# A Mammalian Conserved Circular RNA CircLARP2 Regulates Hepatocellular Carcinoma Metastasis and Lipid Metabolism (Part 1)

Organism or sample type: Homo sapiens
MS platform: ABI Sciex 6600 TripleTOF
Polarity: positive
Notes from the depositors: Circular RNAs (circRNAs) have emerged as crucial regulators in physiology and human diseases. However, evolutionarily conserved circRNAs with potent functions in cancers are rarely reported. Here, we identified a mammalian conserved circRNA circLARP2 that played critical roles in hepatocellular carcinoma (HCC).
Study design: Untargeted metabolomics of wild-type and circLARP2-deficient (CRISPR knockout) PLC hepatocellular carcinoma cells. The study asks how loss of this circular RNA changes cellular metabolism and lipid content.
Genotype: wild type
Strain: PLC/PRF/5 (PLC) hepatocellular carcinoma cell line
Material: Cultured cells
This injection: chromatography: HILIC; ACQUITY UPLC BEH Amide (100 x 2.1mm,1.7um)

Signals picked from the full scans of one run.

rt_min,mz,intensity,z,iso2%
9.61,536.503,5.2e6,-,-
9.62,838.559,1.7e7,-,-
9.62,1510.117,5.7e6,-,-
9.62,262.252,5.5e6,-,-
9.62,1506.091,3.5e6,-,-
9.64,1478.114,1.6e7,1,42
9.64,1495.150,8.2e6,1,-
9.64,1437.132,5.0e6,-,-
9.65,1438.138,7.2e6,-,-
9.65,1606.152,6.1e6,-,-
9.65,859.602,3.5e6,-,-
9.65,1537.139,3.3e6,-,-
9.66,892.587,3.4e6,-,-
9.67,538.518,5.4e6,-,-
9.67,840.566,2.7e6,-,-
9.69,780.549,2.5e7,1,-
9.69,615.534,1.9e7,1,-
9.69,727.569,7.5e6,-,-
9.70,740.557,2.6e7,1,-
9.70,264.268,2.4e7,-,-
9.70,502.497,8.8e6,1,-
9.70,864.638,6.7e6,1,-
9.70,282.278,3.2e6,-,-
9.71,1448.069,1.7e7,1,32
9.71,1600.165,1.5e7,1,65
9.71,1489.165,1.0e7,-,-
9.71,839.561,8.9e6,-,-
9.72,1475.089,1.1e7,-,-
9.72,710.509,9.1e6,1,-
9.72,1380.002,7.5e6,1,-
9.72,1604.179,2.3e6,-,-
9.75,806.566,2.7e7,1,-
9.75,762.603,1.4e7,1,-
9.75,1430.020,1.4e7,1,-
9.75,1499.087,9.9e6,-,-
9.75,1506.137,8.3e6,-,-
9.75,718.563,6.2e6,-,-
9.75,698.510,5.3e6,-,-
9.75,641.549,5.2e6,-,-
9.75,842.567,4.8e6,-,-
